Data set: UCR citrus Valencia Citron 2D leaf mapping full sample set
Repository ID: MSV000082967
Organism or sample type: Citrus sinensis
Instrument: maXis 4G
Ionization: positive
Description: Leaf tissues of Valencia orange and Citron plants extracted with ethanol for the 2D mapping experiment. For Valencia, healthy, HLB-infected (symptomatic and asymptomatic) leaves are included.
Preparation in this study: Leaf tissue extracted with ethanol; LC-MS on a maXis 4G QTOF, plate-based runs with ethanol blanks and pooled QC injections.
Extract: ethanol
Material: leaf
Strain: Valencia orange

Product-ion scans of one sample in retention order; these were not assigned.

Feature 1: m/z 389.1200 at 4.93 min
strong (>30%): 389.118 359.071
medium (5-30%): 360.081 331.051 317.199 308.146 299.043 285.096 271.101 257.079 245.875 211.060 194.109 181.146 177.051 153.020 147.041 123.124

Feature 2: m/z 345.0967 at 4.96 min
strong (>30%): 343.124 313.064
medium (5-30%): 343.192 343.067 330.087 327.059 312.054 300.095 284.068 283.053 273.105 270.011 242.041 203.058 177.046 147.952 135.044 133.027

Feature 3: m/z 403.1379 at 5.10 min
strong (>30%): 403.142 373.089
medium (5-30%): 387.099 342.069 340.259 315.050 312.097 301.023 299.041 291.119 260.020 257.094 256.033 235.061 209.036 162.023 151.071 108.081

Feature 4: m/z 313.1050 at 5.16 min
strong (>30%): 313.107
medium (5-30%): 299.085 298.086 281.943 275.090 269.113 255.059 254.055 227.078 225.041 202.118 192.912 153.993 149.037 105.028
weak (<5%): 297.069 184.933 183.034

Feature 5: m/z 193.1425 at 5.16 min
strong (>30%): 138.127 83.071
medium (5-30%): 172.002 163.081 152.087 152.055 144.066 139.023 138.023 135.961 135.047 129.064 121.044 113.044 100.072 84.077 82.064
weak (<5%): 138.003

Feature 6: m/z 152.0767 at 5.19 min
strong (>30%): 150.078 149.075 141.068 129.059 117.043
medium (5-30%): 138.065 134.059 125.054

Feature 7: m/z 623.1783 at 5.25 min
strong (>30%): 623.176 416.092 402.069 401.068
medium (5-30%): 525.056 410.081 409.085 392.062 370.805 358.069 352.031 344.088 329.031 320.211 311.023 267.027 265.206 162.069

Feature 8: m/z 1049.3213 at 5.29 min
strong (>30%): 365.098
medium (5-30%): 707.210 366.102 335.051
weak (<5%): 708.218 367.101 350.072

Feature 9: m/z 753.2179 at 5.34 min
strong (>30%): 365.096
medium (5-30%): 750.271 749.962 615.068 572.233 565.350 517.264 423.921 412.110 411.106 367.106 350.074 341.109 335.055 331.230 303.165 287.120 281.102

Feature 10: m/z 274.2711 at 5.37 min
strong (>30%): 256.253 226.272 202.019 179.146 179.007 161.085 149.090 119.054
medium (5-30%): 241.164 239.964

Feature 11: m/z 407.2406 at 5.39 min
strong (>30%): 407.237
medium (5-30%): 375.095 339.231 325.155 309.990 300.944 233.027 218.046 203.060 176.974
weak (<5%): 389.229 349.191 317.127 295.984 145.046

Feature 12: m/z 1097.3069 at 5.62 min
strong (>30%): 381.093
medium (5-30%): 382.097 379.242 359.115
weak (<5%): 740.201 739.182 383.102 360.116

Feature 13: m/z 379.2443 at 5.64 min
strong (>30%): 379.243
medium (5-30%): 359.114
weak (<5%): 377.667 377.240 377.164 377.109 376.110 375.099 362.707 362.121 360.113 340.167 340.034 309.170 286.006 267.029 257.188 79.053

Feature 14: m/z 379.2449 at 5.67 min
strong (>30%): 379.246 377.110
medium (5-30%): 360.084 343.083 323.183 320.070 315.108 297.152 292.956 286.081 277.202 275.943 256.824 219.047 190.125 137.130 119.014 118.950

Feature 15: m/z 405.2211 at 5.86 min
strong (>30%): 405.222
medium (5-30%): 403.695 403.141 373.086 367.166 327.989 315.834 303.875 299.118 276.945 265.117 262.086 251.091 245.082 105.032
weak (<5%): 403.075 275.192 263.088

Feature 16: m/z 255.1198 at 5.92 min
strong (>30%): 253.128 241.135 228.932 227.127 221.030 217.044 195.098 181.124 181.080 167.104 156.158 149.056 143.000 137.039 132.952 121.066 116.985 111.094

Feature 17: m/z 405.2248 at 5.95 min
strong (>30%): 405.220
medium (5-30%): 375.076 359.042 357.063 347.077 336.130 332.073 317.022 303.011
weak (<5%): 379.244 334.345 331.069 329.062 299.042 229.028 173.126 163.045 107.084

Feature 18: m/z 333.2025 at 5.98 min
strong (>30%): 333.199
medium (5-30%): 315.193 314.219 258.860 235.137 229.114 227.101 215.083 207.049 191.082 167.028 160.044 149.054 128.919

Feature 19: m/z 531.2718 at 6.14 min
strong (>30%): 119.084
medium (5-30%): 531.276 528.787 490.263 413.800 409.265 397.198 397.060 389.203 370.171 368.131 365.159 263.130 157.099 133.086 120.086 118.083 113.061

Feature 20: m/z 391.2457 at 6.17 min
strong (>30%): 391.244
medium (5-30%): 389.119 359.073 358.099 356.088 347.069 343.022 341.062 314.043 312.047 310.066 297.099 295.043 293.145 281.107 196.997 169.024 160.987

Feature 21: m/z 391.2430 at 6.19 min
strong (>30%): 391.242
medium (5-30%): 389.117 367.180 257.050 175.002 167.986 95.044
weak (<5%): 385.153 374.098 356.074 338.076 337.082 333.178 328.090 312.997 194.096 179.104 156.136

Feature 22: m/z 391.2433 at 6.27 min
strong (>30%): 391.244
medium (5-30%): 389.116 381.078 331.075 287.052
weak (<5%): 389.173 387.212 377.161 374.966 361.075 359.069 349.163 332.089 329.104 324.939 316.054 311.045 153.124

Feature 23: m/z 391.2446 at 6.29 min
strong (>30%): 391.244
medium (5-30%): 389.124 382.114 374.261 374.107 342.067 337.968 239.014 141.055 119.085
weak (<5%): 301.032 288.073 285.175 277.217 277.111 217.044 204.113 79.017

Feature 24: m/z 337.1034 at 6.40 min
strong (>30%): 337.104
medium (5-30%): 335.215 331.132 319.682 313.722 313.198 306.054 305.098 300.160 291.165 267.068 230.968 228.118 200.032 131.984 117.028
weak (<5%): 233.035 149.056

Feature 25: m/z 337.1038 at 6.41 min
strong (>30%): 337.102
medium (5-30%): 335.217 335.180 317.058 285.102 179.104 177.009 164.930 156.036 117.017
weak (<5%): 297.183 277.098 271.084 267.064 267.001 257.011 207.014 184.955

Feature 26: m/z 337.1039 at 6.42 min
strong (>30%): 337.103
medium (5-30%): 333.187 329.152 321.280 318.304 313.955 310.918 302.931 301.364 275.848 256.901 248.042 232.011 214.942 166.154 140.105 125.030 121.946

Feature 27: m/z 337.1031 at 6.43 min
strong (>30%): 337.103
medium (5-30%): 315.099 301.082 295.892 291.089 288.081 281.266 274.999 265.999 259.218 258.943 258.887 216.092 207.133 191.005 185.097 178.888 105.032

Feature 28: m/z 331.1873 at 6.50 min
strong (>30%): 331.190
medium (5-30%): 313.098 309.078 292.834 269.079 239.235 228.938 222.947 207.041 119.088 105.026

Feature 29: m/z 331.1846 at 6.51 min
strong (>30%): 331.187
medium (5-30%): 324.104 321.380 299.088 291.194 269.175 262.117 260.083 259.047 227.132 224.992 223.127 218.960 154.931 149.058 120.041 105.035 79.053

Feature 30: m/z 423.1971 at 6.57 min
strong (>30%): 423.192
medium (5-30%): 421.254 407.386 375.166 345.196 330.393 285.101 267.108 238.908 238.054 229.149 215.042 192.896 186.062 177.056 141.092 141.006 123.040

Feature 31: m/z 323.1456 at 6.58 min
strong (>30%): 323.145
medium (5-30%): 321.172 304.954 295.864 258.008 257.195 257.096 257.066 242.812 239.037 234.873 223.039 203.982 180.104 148.003 145.107 127.037 98.975

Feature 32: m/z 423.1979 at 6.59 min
strong (>30%): 423.197
medium (5-30%): 421.249 409.239 381.425 370.095 365.991 340.072 332.675 328.064 309.917 306.095 303.065 266.091 241.069 202.968 201.950 173.985 91.033

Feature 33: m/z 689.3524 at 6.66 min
strong (>30%): 689.350
medium (5-30%): 638.247 586.763 573.111 544.607 489.293 488.317 465.208 425.205 374.122 370.144 359.176 354.079 323.099 248.133 202.996 145.095 137.051

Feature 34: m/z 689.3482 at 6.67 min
strong (>30%): 689.351
medium (5-30%): 661.280 585.681 582.331 550.031 465.207 453.165 437.176 379.168 366.450 346.931 318.177 298.076 281.076 265.107 223.088 207.145 140.991

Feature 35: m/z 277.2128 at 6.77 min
strong (>30%): 277.216
medium (5-30%): 237.069 221.116 219.035 217.053 214.915 213.159 211.114 181.121 181.008 168.971 158.997 149.130 135.116 121.094 116.921 95.082 94.072

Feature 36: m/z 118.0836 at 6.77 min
strong (>30%): 118.086
medium (5-30%): 112.977

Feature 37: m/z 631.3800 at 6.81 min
strong (>30%): 631.385
medium (5-30%): 548.061 475.273 459.693 428.973 407.185 406.663 387.080 375.050 367.257 354.877 351.207 293.049 189.112 180.149 177.051 156.118 95.088

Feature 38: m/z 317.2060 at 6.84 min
strong (>30%): 317.206
medium (5-30%): 300.213 300.187 299.193 298.185 281.147 254.920 241.165 194.047 171.064 167.030 165.089 106.035
weak (<5%): 315.170

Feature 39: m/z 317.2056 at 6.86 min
strong (>30%): 317.204
medium (5-30%): 301.019 257.933 227.140 194.043 186.935 165.008 149.094 149.053
weak (<5%): 299.207

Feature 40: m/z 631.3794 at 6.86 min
strong (>30%): 631.377
medium (5-30%): 591.337 561.304 512.392 504.033 407.251 405.195 366.242 352.170 339.066 333.168 324.676 309.095 296.125 219.181 208.122 145.101 124.982

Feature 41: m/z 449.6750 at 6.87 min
strong (>30%): 449.672 130.048
medium (5-30%): 445.201 441.667 440.681 433.659 419.663 416.200 413.155 333.171 282.103 252.098 243.042 142.048 131.051 92.013 84.041 76.037

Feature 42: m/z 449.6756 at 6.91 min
strong (>30%): 449.675 130.048
medium (5-30%): 441.173 412.152 282.110 177.025 84.041
weak (<5%): 441.663 434.166 433.662 403.169 385.155 367.170 334.149 243.041 231.042 110.058 76.038

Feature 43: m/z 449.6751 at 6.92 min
strong (>30%): 449.674 130.049 84.044
medium (5-30%): 445.197 441.161 418.147 412.155 385.154 383.205 369.135 349.174 347.169 289.115 282.111 278.228 276.101 177.034 85.043

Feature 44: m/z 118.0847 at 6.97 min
strong (>30%): 118.083
medium (5-30%): 94.938

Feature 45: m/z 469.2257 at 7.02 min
strong (>30%): 469.222 460.722 460.222 281.104
medium (5-30%): 462.692 462.217 461.224 450.181 449.674 445.253 434.169 407.137 370.153 356.150 343.123 333.163 322.111 130.049

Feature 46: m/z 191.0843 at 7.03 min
strong (>30%): 191.087
medium (5-30%): 189.074 176.066 167.950 121.996
weak (<5%): 107.959

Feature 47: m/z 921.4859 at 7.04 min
strong (>30%): 921.480 789.988 677.971 247.928
medium (5-30%): 657.986 627.277 565.954 543.954 453.949 321.930 319.929 299.919 297.941 250.912 248.912 246.923 245.936 229.920

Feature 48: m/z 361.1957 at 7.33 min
strong (>30%): 361.195
medium (5-30%): 351.188 345.173 336.109 306.135 296.942 98.975
weak (<5%): 359.204 305.129 302.054 268.924

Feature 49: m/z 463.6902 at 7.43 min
strong (>30%): 463.691
medium (5-30%): 459.218 455.180 426.175 383.156 335.256 296.129 252.097 130.049 84.044
weak (<5%): 447.672 441.681 426.672 369.156 267.093 256.083 177.033 109.066

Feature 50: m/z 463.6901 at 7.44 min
strong (>30%): 463.692 130.047
medium (5-30%): 460.224 459.211 455.177 432.679 426.682 426.174 399.669 370.166 335.256 296.126 259.102 252.091 243.040 177.033 84.043 76.036

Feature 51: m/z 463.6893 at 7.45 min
strong (>30%): 463.691 426.177
medium (5-30%): 461.243 460.226 433.670 427.174 426.669 383.154 339.132 335.257 301.129 289.136 285.097 281.183 252.094 177.030 130.049 84.043

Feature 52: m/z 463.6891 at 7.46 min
strong (>30%): 463.690 130.046
medium (5-30%): 459.217 455.685 445.219 441.164 426.204 377.069 335.249 313.302 298.115 297.117 282.104 251.910 219.088 110.059 93.070 84.043

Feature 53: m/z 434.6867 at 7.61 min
strong (>30%): 434.689 370.166
medium (5-30%): 411.660 397.174 370.669 356.681 351.248 304.119 297.145 289.050 262.129 242.043 177.035 151.006 140.007 136.038 133.101 130.055

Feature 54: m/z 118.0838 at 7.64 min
strong (>30%): 118.084
medium (5-30%): 106.026

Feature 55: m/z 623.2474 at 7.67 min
strong (>30%): 623.253 563.242
medium (5-30%): 607.258 605.831 579.266 519.225 507.331 507.221 483.376 471.160 461.703 459.185 448.175 417.160 365.170 319.170 187.110 169.047

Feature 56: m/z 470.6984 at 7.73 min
strong (>30%): 470.700 433.181 130.050 84.042
medium (5-30%): 468.745 462.669 461.232 453.875 447.742 445.206 433.670 424.223 402.175 369.157 333.151 298.142 266.128 177.028

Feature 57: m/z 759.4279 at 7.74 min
strong (>30%): 759.425 465.210
medium (5-30%): 551.278 535.281 519.314 489.089 479.095 467.208 418.946 396.119 356.972 287.031 277.224 229.071 225.115 208.138 185.131 157.099

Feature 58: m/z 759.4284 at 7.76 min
strong (>30%): 759.427
medium (5-30%): 666.965 662.387 608.358 598.373 597.382 567.320 535.287 506.049 495.284 469.688 465.209 338.135 334.235 310.150 304.122 282.181
weak (<5%): 207.140

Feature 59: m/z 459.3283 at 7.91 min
strong (>30%): 459.326
medium (5-30%): 449.656 415.318 351.178 323.111 253.837 150.087

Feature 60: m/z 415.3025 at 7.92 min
strong (>30%): 415.301
medium (5-30%): 411.835 399.245 395.201 390.108 367.018 355.173 265.104 235.145 193.006 161.003
weak (<5%): 315.142 254.119 247.092 225.045 176.023 149.020 98.989
